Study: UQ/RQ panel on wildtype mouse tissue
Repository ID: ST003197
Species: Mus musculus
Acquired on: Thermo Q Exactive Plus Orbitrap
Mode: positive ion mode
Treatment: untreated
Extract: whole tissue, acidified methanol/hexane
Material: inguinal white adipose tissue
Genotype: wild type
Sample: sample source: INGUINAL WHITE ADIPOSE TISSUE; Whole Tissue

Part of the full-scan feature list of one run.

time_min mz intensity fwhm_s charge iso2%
8.15 833.6 9.6e3 1 - -
8.16 773.6 2.0e4 2 - -
8.16 632.6 1.2e4 2 - -
8.16 652.5 1.1e4 4 - -
8.16 903.8 2.0e4 2 - -
8.16 657.5 1.8e4 1 - -
8.16 843.7 1.7e4 2 - -
8.16 631.6 1.9e4 6 - -
8.16 643.5 1.2e4 9 - -
8.17 656.5 1.1e4 2 - -
8.17 873.7 1.0e4 3 - -
8.17 730.6 1.5e4 3 - -
8.17 696.7 2.5e4 3 - -
8.17 774.6 1.3e4 2 - -
8.17 659.5 1.7e4 2 - -
8.18 668.6 3.2e4 1 - -
8.18 657.5 2.0e4 1 - -
8.18 800.6 1.9e4 12 - -
8.18 874.8 1.3e4 2 - -
8.18 611.6 1.3e4 5 - -
8.18 873.7 1.1e4 3 - -
8.18 943.7 2.9e4 3 1 -
8.18 858.7 2.4e4 5 - -
8.18 843.7 1.9e4 1 1 -
8.18 760.6 1.7e4 58 - -
8.18 601.5 1.7e4 2 - -
8.18 812.6 1.5e4 5 - -
8.18 817.6 1.4e4 2 - -
8.18 771.6 1.3e4 1 - -
8.18 743.5 1.3e4 2 - -
8.18 993.8 1.1e4 3 - -
8.18 656.5 1.1e4 1 - -
8.18 962.7 9.7e3 3 - -
8.18 698.8 9.1e3 2 - -
8.18 757.6 1.7e4 2 - -
8.18 605.5 2.5e4 2 - -
8.18 610.6 2.5e4 3 - -
8.18 661.5 1.2e4 4 - -
8.18 627.5 1.1e4 2 - -
8.18 699.5 9.5e3 6 - -
8.19 877.7 1.9e4 3 1 -
8.19 888.8 1.8e4 2 - -
8.19 659.5 1.6e4 1 - -
8.19 771.6 1.5e4 1 - -
8.19 874.8 1.5e4 3 - -
8.19 662.7 1.1e4 1 - -
8.19 646.8 1.1e4 3 - -
8.19 973.7 1.1e4 5 1 -
8.19 765.5 1.1e4 2 - -
8.19 852.7 9.9e3 3 - -
8.19 978.8 9.4e3 3 - -
8.19 628.5 2.3e4 2 - -
8.19 675.5 1.8e4 12 - -
8.19 668.6 3.0e4 1 - -
8.19 818.6 1.1e4 2 - -
8.19 700.5 8.9e3 2 - -
8.19 857.7 3.9e4 3 - -
8.19 613.6 2.7e4 2 - -
8.19 859.7 1.7e4 1 - -
8.19 769.6 1.7e4 6 - -
8.19 730.6 1.6e4 2 - -
8.19 849.6 1.5e4 3 - -
8.19 659.5 1.5e4 2 - -
8.19 833.6 1.2e4 3 1 -
8.19 960.7 1.0e4 5 - -
8.19 782.6 9.5e3 7 - -
8.20 697.6 1.5e4 3 - -
8.20 606.4 1.0e4 2 - -
8.20 818.6 9.7e3 2 - -
8.20 606.6 1.2e4 3 - -
8.20 994.8 1.2e4 12 - -
8.21 766.5 2.1e4 5 - -
8.21 697.6 1.3e4 2 - -
8.21 610.6 2.6e4 1 - -
8.21 638.6 2.2e4 2 - -
8.21 771.6 1.6e4 2 - -
8.21 656.5 1.2e4 2 - -
8.21 995.8 9.1e3 8 - -
8.21 773.6 2.2e4 2 - -
8.21 757.6 1.8e4 2 - -
8.21 601.5 1.6e4 2 - -
8.21 829.6 1.6e4 3 - -
8.21 888.7 1.6e4 2 - -
8.21 817.6 1.5e4 2 - -
8.21 958.3 1.3e4 7 - -
8.21 646.7 1.2e4 1 - -
8.21 833.6 1.1e4 1 - -
8.21 743.5 1.1e4 2 - -
8.21 844.7 1.0e4 1 - -
8.21 714.7 8.8e3 2 - -
8.21 641.6 1.0e4 3 - -
8.22 857.7 2.8e4 1 - -
8.22 843.7 1.8e4 1 - -
8.22 639.6 1.2e4 4 - -
8.22 873.8 9.1e3 2 - -
8.23 606.6 1.5e4 4 - -
8.23 943.7 2.1e4 1 - -
8.23 824.6 1.0e4 5 - -
8.23 682.5 1.7e4 8 - -
8.23 957.3 1.6e4 7 - -
8.23 656.5 1.1e4 2 - -
8.23 717.5 9.0e3 2 - -
8.24 904.9 4.2e4 6 1 -
8.24 605.5 3.3e4 6 - -
8.24 668.6 3.2e4 3 - -
8.24 604.6 2.1e4 1 - -
8.24 659.5 1.4e4 1 - -
8.24 857.7 3.0e4 2 - -
8.24 877.7 2.1e4 1 1 -
8.24 730.6 1.6e4 3 - -
8.24 771.6 1.6e4 2 - -
8.24 757.6 1.5e4 2 - -
8.24 643.4 1.2e4 3 - -
8.24 610.2 1.2e4 8 - -
8.24 844.7 1.2e4 2 - -
8.24 873.7 1.0e4 3 - -
8.24 604.5 3.2e4 4 - -
8.24 696.7 2.5e4 2 1 -
8.24 684.4 9.4e3 1 - -
8.24 972.7 9.4e3 4 - -
8.24 852.7 8.8e3 4 - -
8.25 957.8 1.8e4 7 - -
8.25 738.5 1.1e4 2 - -
8.25 877.7 1.4e4 2 1 -
8.25 700.5 9.2e3 3 - -
8.25 628.5 2.5e4 3 - -
8.25 661.5 1.2e4 1 - -
8.25 641.6 1.0e4 1 - -
8.26 601.5 1.4e4 2 1 -
8.26 874.8 1.2e4 1 - -
8.26 854.7 9.2e3 1 - -
8.26 843.7 2.0e4 2 1 -
8.26 757.6 1.9e4 2 - -
8.26 662.7 1.0e4 2 - -
8.26 668.6 3.1e4 1 - -
8.26 943.7 3.1e4 2 - -
8.26 773.6 2.3e4 2 - -
8.26 851.6 1.8e4 4 - -
8.26 771.6 1.5e4 2 1 -
8.26 646.8 1.3e4 2 - -
8.26 822.6 1.3e4 2 - -
8.26 729.5 1.2e4 6 - -
8.26 698.8 9.5e3 2 - -
8.26 625.4 4.2e4 56 1 -
8.26 841.7 4.0e4 95 - -
8.26 702.4 3.3e4 1 - -
8.26 858.7 2.4e4 12 1 -
8.26 610.6 2.4e4 3 - -
8.26 809.6 2.3e4 14 - -
8.26 657.5 2.1e4 1 - -
8.26 815.6 1.9e4 8 1 -
8.26 795.6 1.8e4 5 1 -
8.26 888.8 1.7e4 3 - -
8.26 970.7 1.4e4 6 - -
8.26 817.6 1.4e4 1 - -
8.26 956.8 1.3e4 3 1 -
8.26 614.8 1.1e4 6 - -
8.26 741.5 1.0e4 2 1 -
8.26 960.7 9.8e3 8 - -
8.26 714.7 9.4e3 3 - -
8.26 700.5 9.3e3 3 - -
8.26 682.8 8.9e3 4 - -
8.27 829.6 1.7e4 5 - -
8.27 903.8 1.4e4 2 - -
8.27 668.6 3.1e4 2 - -
8.27 601.5 1.9e4 3 - -
8.27 686.4 2.9e4 2 - -
8.27 638.6 2.5e4 4 - -
8.27 843.7 2.0e4 1 - -
8.27 657.5 1.9e4 1 - -
8.27 888.7 1.8e4 4 - -
8.27 878.8 1.3e4 2 - -
8.27 656.5 1.1e4 2 - -
8.27 973.7 9.8e3 9 - -
8.27 681.5 4.1e4 4 - -
8.27 659.5 1.6e4 2 - -
8.28 661.5 1.3e4 5 - -
8.28 639.6 1.1e4 3 - -
8.28 861.6 2.0e4 12 - -
8.28 805.6 1.0e4 1 - -
8.28 629.5 2.3e4 5 - -
8.28 610.6 2.1e4 1 1 -
8.28 699.5 1.1e4 2 - -
8.28 684.4 9.6e3 9 - -
8.29 606.6 1.3e4 4 - -
8.29 843.7 1.7e4 1 - -
8.29 628.5 2.3e4 2 - -
8.29 613.6 2.9e4 1 - -
8.29 610.6 2.6e4 2 - -
8.29 657.5 2.3e4 1 - -
8.29 877.7 2.2e4 3 - -
8.29 829.6 1.7e4 1 - -
8.29 851.7 1.7e4 2 1 -
8.29 687.4 1.4e4 1 - -
8.29 771.6 1.4e4 3 - -
8.29 661.5 1.3e4 2 - -
8.29 796.6 1.2e4 3 - -
8.29 627.5 1.1e4 4 - -
8.30 774.6 1.8e4 13 - -
8.30 968.7 1.7e4 14 - -
